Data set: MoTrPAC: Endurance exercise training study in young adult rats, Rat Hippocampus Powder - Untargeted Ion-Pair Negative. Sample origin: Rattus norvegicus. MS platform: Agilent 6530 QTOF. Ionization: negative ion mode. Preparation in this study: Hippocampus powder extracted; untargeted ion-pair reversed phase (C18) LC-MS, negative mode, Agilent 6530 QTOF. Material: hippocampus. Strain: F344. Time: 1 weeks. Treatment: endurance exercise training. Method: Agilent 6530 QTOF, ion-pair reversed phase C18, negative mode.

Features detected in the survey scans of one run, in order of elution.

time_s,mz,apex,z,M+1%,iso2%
848,1017.049,1.0e3,-,-,-
848,937.027,9.4e2,-,-,-
848,1010.040,9.1e2,-,-,-
849,401.892,2.7e3,-,-,-
849,1109.029,2.1e3,-,-,-
849,231.940,1.8e3,-,-,-
849,1049.025,1.6e3,-,-,-
849,1021.021,1.5e3,-,-,-
849,1099.048,1.5e3,-,-,-
849,1061.030,1.4e3,-,-,-
849,1164.055,1.4e3,-,-,-
849,1105.046,1.2e3,-,-,-
849,1023.038,1.2e3,-,-,-
849,1118.042,1.1e3,-,-,-
849,991.022,1.1e3,-,-,-
849,928.032,8.8e2,-,-,-
850,1147.044,2.1e3,-,-,-
850,1089.045,1.9e3,-,-,-
850,1187.035,1.9e3,-,-,-
850,1129.040,1.8e3,-,-,-
850,1051.035,1.5e3,-,-,-
850,1174.056,1.4e3,1,99,-
850,1080.045,1.3e3,1,107,-
850,1096.048,1.2e3,-,-,-
850,1037.045,1.2e3,-,-,-
850,1000.048,1.2e3,-,-,-
850,1108.063,1.1e3,-,-,-
850,916.044,8.7e2,-,-,-
851,1166.674,4.0e3,-,-,-
851,741.795,3.6e3,-,-,-
851,389.307,2.2e3,-,-,-
851,868.048,2.1e3,-,-,-
851,1123.011,2.0e3,-,-,-
851,1195.029,1.9e3,-,-,-
851,1175.030,1.9e3,-,-,-
851,1153.041,1.9e3,1,72,91
851,1149.030,1.9e3,1,75,-
851,1125.040,1.7e3,-,-,-
851,1091.039,1.7e3,1,74,-
851,1102.054,1.7e3,-,-,-
851,486.866,1.6e3,-,-,-
851,1004.021,1.4e3,-,-,-
851,1020.047,1.3e3,-,-,-
851,1078.049,1.2e3,-,-,-
852,1193.042,2.2e3,-,-,-
852,1143.048,1.8e3,1,81,-
852,1165.032,1.7e3,-,-,-
852,1121.034,1.6e3,1,88,-
852,1170.049,1.6e3,-,-,-
852,1103.039,1.6e3,-,-,-
852,1106.046,1.6e3,-,-,-
852,1059.020,1.4e3,-,-,-
852,1006.030,1.3e3,-,-,-
852,997.025,1.3e3,-,-,-
852,1164.073,1.1e3,-,-,-
852,1002.029,1.1e3,-,-,-
852,964.020,1.0e3,-,-,-
852,959.015,9.1e2,-,-,-
852,904.023,9.0e2,-,-,-
853,391.281,2.1e3,-,-,-
853,1111.027,1.8e3,-,-,-
853,1181.025,1.8e3,-,-,-
853,1051.017,1.6e3,-,-,-
853,1033.021,1.6e3,-,-,-
853,1131.024,1.5e3,-,-,-
853,1079.024,1.4e3,-,-,-
853,1114.028,1.4e3,-,-,-
853,976.031,1.3e3,-,-,-
853,132.920,9.3e2,-,-,-
854,1111.051,2.1e3,-,-,-
854,1167.041,2.0e3,-,-,-
854,1132.057,1.9e3,-,-,-
854,1014.041,1.6e3,-,-,-
854,141.014,1.3e3,-,-,-
854,994.040,1.2e3,-,-,-
854,1013.033,1.1e3,-,-,-
855,739.382,2.3e3,1,44,-
855,1073.030,1.9e3,-,-,-
855,1100.051,1.7e3,-,-,-
855,1197.030,1.7e3,-,-,-
855,1067.026,1.7e3,-,-,-
855,1173.029,1.7e3,1,105,-
855,1151.043,1.6e3,1,78,-
855,1137.029,1.6e3,-,-,-
855,909.334,1.6e3,-,-,-
855,1145.029,1.6e3,-,-,-
855,1130.041,1.6e3,-,-,-
855,1043.032,1.5e3,-,-,-
855,686.196,1.5e3,-,-,-
855,856.149,1.4e3,-,-,-
855,985.011,1.4e3,-,-,-
855,1012.041,1.1e3,-,-,-
855,143.989,9.9e2,-,-,-
855,915.014,8.7e2,-,-,-
856,389.300,3.1e3,-,-,-
856,1129.018,2.2e3,-,-,-
856,1075.018,2.0e3,-,-,-
856,1110.030,2.0e3,-,-,-
856,1176.033,1.7e3,1,101,-
856,1103.015,1.7e3,-,-,-
856,1191.029,1.7e3,-,-,-
856,1152.030,1.6e3,-,-,-
856,1064.036,1.6e3,-,-,-
856,1161.020,1.6e3,-,-,-
856,1095.017,1.6e3,-,-,-
856,1071.020,1.5e3,-,-,-
856,640.392,1.5e3,-,-,-
856,1027.023,1.5e3,-,-,-
856,1182.040,1.4e3,-,-,-
856,824.357,1.3e3,1,53,-
856,1005.018,1.3e3,-,-,-
856,989.026,1.3e3,-,-,-
856,1031.012,1.2e3,-,-,-
856,972.025,1.2e3,1,88,-
856,516.243,1.2e3,-,-,-
856,991.013,1.2e3,-,-,-
856,415.345,1.2e3,-,-,-
856,941.116,1.1e3,-,-,-
856,929.006,9.4e2,-,-,-
857,571.843,2.5e3,-,-,-
857,472.254,2.1e3,-,-,-
857,1189.038,2.0e3,-,-,-
857,1156.042,1.9e3,-,-,-
857,1097.006,1.9e3,-,-,-
857,1153.017,1.9e3,-,-,-
857,1041.020,1.9e3,-,-,-
857,540.363,1.8e3,-,-,-
857,1124.027,1.8e3,-,-,-
857,485.269,1.7e3,-,-,-
857,1087.019,1.7e3,-,-,-
857,1046.029,1.6e3,-,-,-
857,1186.043,1.6e3,-,-,-
857,1171.030,1.6e3,-,-,-
857,1127.028,1.6e3,-,-,-
857,1010.023,1.5e3,-,-,-
857,717.398,1.5e3,-,-,-
857,570.315,1.5e3,1,38,-
857,407.255,1.2e3,-,-,-
857,546.249,1.2e3,-,-,-
857,771.173,1.1e3,-,-,-
857,892.003,9.6e2,-,-,-
858,826.770,3.8e3,-,-,-
858,1196.040,2.3e3,-,-,-
858,1113.028,2.1e3,-,-,-
858,1169.027,1.9e3,-,-,-
858,1154.040,1.9e3,-,-,-
858,1055.018,1.8e3,-,-,-
858,1168.052,1.8e3,-,-,-
858,1119.027,1.7e3,-,-,-
858,1108.034,1.7e3,-,-,-
858,1085.022,1.6e3,-,-,-
858,1091.021,1.6e3,-,-,-
858,1133.030,1.6e3,-,-,-
858,1086.046,1.6e3,-,-,-
858,1036.030,1.5e3,-,-,-
858,1026.036,1.5e3,-,-,-
858,1061.018,1.3e3,-,-,-
858,469.275,1.2e3,-,-,-
858,573.301,1.2e3,-,-,-
858,977.008,1.2e3,-,-,-
858,965.006,1.1e3,-,-,-
858,930.026,1.1e3,-,-,-
858,969.004,1.1e3,-,-,-
858,921.012,9.0e2,-,-,-
859,467.278,2.9e3,-,-,-
859,1194.042,2.0e3,-,-,-
859,1183.030,2.0e3,-,-,-
859,1068.034,1.9e3,-,-,-
859,1144.032,1.8e3,-,-,-
859,1089.005,1.7e3,-,-,-
859,1024.018,1.5e3,-,-,-
859,993.009,1.3e3,-,-,-
859,1019.015,1.3e3,-,-,-
859,1000.024,1.3e3,-,-,-
859,1009.001,1.3e3,-,-,-
859,968.020,1.1e3,-,-,-
859,912.017,1.1e3,-,-,-
859,935.008,9.3e2,-,-,-
860,1040.021,3.8e3,-,-,-
860,1038.015,2.6e3,1,66,-
860,1106.032,2.0e3,-,-,-
860,1042.030,1.9e3,-,-,-
860,1116.036,1.9e3,1,93,-
860,1198.043,1.9e3,-,-,-
860,1178.041,1.7e3,1,86,103
860,994.025,1.7e3,1,79,-
860,1081.026,1.7e3,-,-,-
860,1088.044,1.7e3,-,-,-
860,1162.043,1.7e3,-,-,-
860,1018.030,1.5e3,1,73,-
860,1044.040,1.5e3,-,-,-
860,1065.018,1.5e3,-,-,-
860,1094.048,1.4e3,-,-,-
860,1035.018,1.4e3,-,-,-
860,948.009,1.3e3,-,-,-
860,1007.023,1.3e3,-,-,-
860,939.010,1.1e3,-,-,-
860,971.020,1.0e3,-,-,-
860,972.036,1.0e3,-,-,-
861,953.022,2.3e3,1,55,42
861,1142.031,2.0e3,-,-,-
861,1058.037,1.9e3,-,-,-
861,1112.031,1.9e3,-,-,-
861,1138.034,1.8e3,1,93,-
861,1141.027,1.7e3,-,-,-
861,494.323,1.7e3,-,-,-
861,1126.032,1.7e3,-,-,-
861,1097.024,1.6e3,-,-,-
861,1032.039,1.6e3,-,-,-
861,1151.022,1.6e3,-,-,-
861,1063.026,1.6e3,-,-,-
861,1070.028,1.5e3,-,-,-
861,1030.025,1.5e3,-,-,-
861,960.020,1.5e3,-,-,-
861,1149.009,1.4e3,-,-,-
861,471.995,1.4e3,-,-,-
861,895.007,9.5e2,-,-,-
862,468.277,2.1e3,-,-,-
862,1188.046,1.9e3,-,-,-
862,1003.004,1.7e3,-,-,-
862,1164.048,1.7e3,-,-,-
862,1130.029,1.7e3,-,-,-
862,1066.026,1.7e3,-,-,-
862,1121.028,1.5e3,-,-,-
862,573.307,1.4e3,-,-,-
862,998.019,1.4e3,-,-,-
862,988.036,1.1e3,-,-,-
862,859.987,9.2e2,-,-,-
863,1157.026,2.1e3,1,89,80
863,1086.028,1.8e3,-,-,-
863,1104.032,1.8e3,-,-,-
863,750.393,1.6e3,-,-,-
863,1057.011,1.6e3,-,-,-
863,1152.043,1.6e3,-,-,-
863,966.012,1.6e3,1,71,-
863,1125.026,1.3e3,-,-,-
863,1080.991,1.3e3,-,-,-
863,266.146,1.3e3,-,-,-
863,882.001,1.0e3,-,-,-
863,505.384,9.6e2,-,-,-
863,553.995,9.5e2,-,-,-
863,913.004,9.0e2,-,-,-
864,1184.032,2.0e3,-,-,-
864,1098.027,2.0e3,-,-,-
864,1192.039,1.9e3,-,-,-
864,1122.027,1.8e3,-,-,-
864,1084.040,1.8e3,-,-,-
864,1190.041,1.7e3,-,-,-
864,1044.018,1.7e3,-,-,-
864,1094.029,1.7e3,-,-,-
864,1049.009,1.6e3,-,-,-
864,1182.044,1.6e3,-,-,-
864,1146.044,1.6e3,-,-,-
864,992.019,1.5e3,-,-,-
864,940.013,1.3e3,-,-,-
864,938.013,1.1e3,-,-,-
864,934.017,1.0e3,-,-,-
864,928.014,1.0e3,-,-,-
864,987.008,9.8e2,-,-,-
864,902.019,9.8e2,-,-,-
864,1005.025,9.7e2,-,-,-
864,402.291,9.6e2,-,-,-
865,702.259,2.0e3,-,-,-
865,1092.031,2.0e3,-,-,-
865,379.149,1.9e3,-,-,-
865,1187.019,1.9e3,1,83,84
865,1148.024,1.8e3,-,-,-
865,1077.018,1.7e3,1,92,-
865,1074.030,1.7e3,-,-,-
865,1072.026,1.7e3,-,-,-
865,1128.037,1.6e3,-,-,-
865,1102.033,1.6e3,-,-,-
865,1022.028,1.6e3,-,-,-
865,1026.021,1.5e3,-,-,-
865,1082.025,1.5e3,-,-,-
865,1001.016,1.3e3,1,100,-
865,1071.019,1.2e3,-,-,-
865,617.287,1.1e3,-,-,-
865,916.021,9.1e2,-,-,-
866,1061.933,3.0e3,-,-,-
866,976.961,2.8e3,-,-,-
866,1060.026,1.8e3,-,-,-
866,440.151,1.7e3,-,-,-
866,1016.020,1.7e3,1,88,-
866,1056.028,1.7e3,-,-,-
866,1186.033,1.7e3,-,-,-
866,1064.022,1.6e3,-,-,-
866,957.184,1.6e3,-,-,-
866,1010.017,1.5e3,-,-,-
866,1006.015,1.4e3,-,-,-
866,1020.025,1.4e3,-,-,-
866,1008.016,1.4e3,-,-,-
866,1179.017,1.3e3,-,-,-
866,962.018,1.3e3,-,-,-
866,920.008,1.3e3,-,-,-
866,1033.019,1.3e3,-,-,-
866,1063.007,1.3e3,-,-,-
866,979.013,1.2e3,-,-,-
866,954.018,1.1e3,-,-,-
866,464.125,1.1e3,-,-,-
866,380.151,9.7e2,-,-,-
866,950.016,9.3e2,-,-,-
866,551.312,9.3e2,-,-,-
866,1188.175,9.2e2,-,-,-
867,891.981,4.1e3,1,37,-
867,983.981,3.6e3,-,-,-
867,544.271,2.8e3,-,-,-
867,1146.908,2.6e3,-,-,-
867,1096.027,2.0e3,-,-,-
867,801.971,2.0e3,-,-,-
867,1042.160,1.8e3,1,37,-
867,1160.045,1.7e3,-,-,-
867,1168.035,1.6e3,-,-,-
867,955.987,1.6e3,-,-,-
867,1118.033,1.6e3,-,-,-
867,1054.028,1.6e3,-,-,-
867,1177.019,1.6e3,-,-,-
867,940.007,1.4e3,-,-,-
867,1014.019,1.4e3,1,77,-
867,958.003,1.2e3,-,-,-
867,1103.207,1.1e3,-,-,-
867,461.148,1.1e3,-,-,-
867,412.311,1.1e3,-,-,-
868,503.372,4.0e3,-,-,-
868,484.268,3.5e3,-,-,-
868,872.209,2.5e3,-,-,-
868,1090.028,1.7e3,-,-,-
868,787.236,1.7e3,-,-,-
868,1141.020,1.6e3,-,-,-
868,994.010,1.4e3,-,-,-
868,1083.007,1.4e3,-,-,-
868,974.019,1.3e3,-,-,-
868,1145.007,1.2e3,-,-,-
868,976.014,1.2e3,-,-,-
868,1127.134,1.2e3,-,-,-
868,970.013,1.2e3,1,77,-
868,413.365,1.1e3,-,-,-
868,1079.006,1.1e3,-,-,-
869,1011.016,1.6e3,-,-,-
869,1080.029,1.6e3,-,-,-
869,1088.032,1.4e3,-,-,-
869,554.294,1.0e3,-,-,-
869,935.024,9.9e2,-,-,-
869,495.315,9.4e2,-,-,-
870,1194.042,1.8e3,-,-,-
870,1134.039,1.7e3,-,-,-
870,1124.023,1.7e3,-,-,-
870,512.299,1.7e3,-,-,-
870,1052.018,1.6e3,-,-,-
870,996.012,1.5e3,-,-,-
870,998.030,1.5e3,-,-,-
870,1048.021,1.4e3,1,69,-
870,952.014,1.4e3,-,-,-
870,1028.017,1.3e3,-,-,-
870,1032.024,1.3e3,-,-,-
870,1097.021,1.2e3,-,-,-
870,1013.027,1.0e3,-,-,-
871,1028.031,2.1e3,-,-,-
871,1172.036,1.9e3,-,-,-
871,1120.029,1.7e3,-,-,-
871,1100.035,1.5e3,-,-,-
871,990.024,1.5e3,-,-,-
871,472.334,1.5e3,-,-,-
871,1072.032,1.3e3,-,-,-
871,944.010,1.1e3,1,62,-
871,918.002,9.2e2,-,-,-
871,910.998,9.1e2,-,-,-
872,572.302,3.5e3,1,47,54
872,389.305,3.5e3,-,-,-
872,1123.003,1.9e3,-,-,-
872,586.318,1.9e3,-,-,-
872,1140.025,1.6e3,-,-,-
872,709.264,1.6e3,-,-,-
872,497.304,1.4e3,-,-,-
872,1068.037,1.3e3,-,-,-
872,1109.027,1.3e3,-,-,-
872,495.320,1.2e3,-,-,-
872,916.006,1.1e3,-,-,-
872,1139.016,1.0e3,-,-,-
872,467.286,1.0e3,-,-,-
872,924.015,8.8e2,-,-,-
873,1194.029,1.8e3,-,-,-
873,1088.021,1.7e3,-,-,-
873,112.985,1.5e3,-,-,-
873,907.003,1.3e3,-,-,-
873,886.029,1.3e3,-,-,-
873,986.007,1.2e3,-,-,-
873,1002.026,1.1e3,-,-,-
874,685.271,2.3e3,-,-,-
874,489.361,2.1e3,1,32,-
874,1179.031,1.3e3,-,-,-
874,1111.036,1.1e3,-,-,-
874,387.020,9.3e2,-,-,-
875,663.304,2.4e3,1,44,-
875,309.171,2.3e3,-,-,-
875,1084.028,1.4e3,-,-,-
875,908.017,1.0e3,-,-,-
875,1079.027,1.0e3,-,-,-
875,546.277,9.5e2,-,-,-
876,906.009,3.9e3,-,-,-
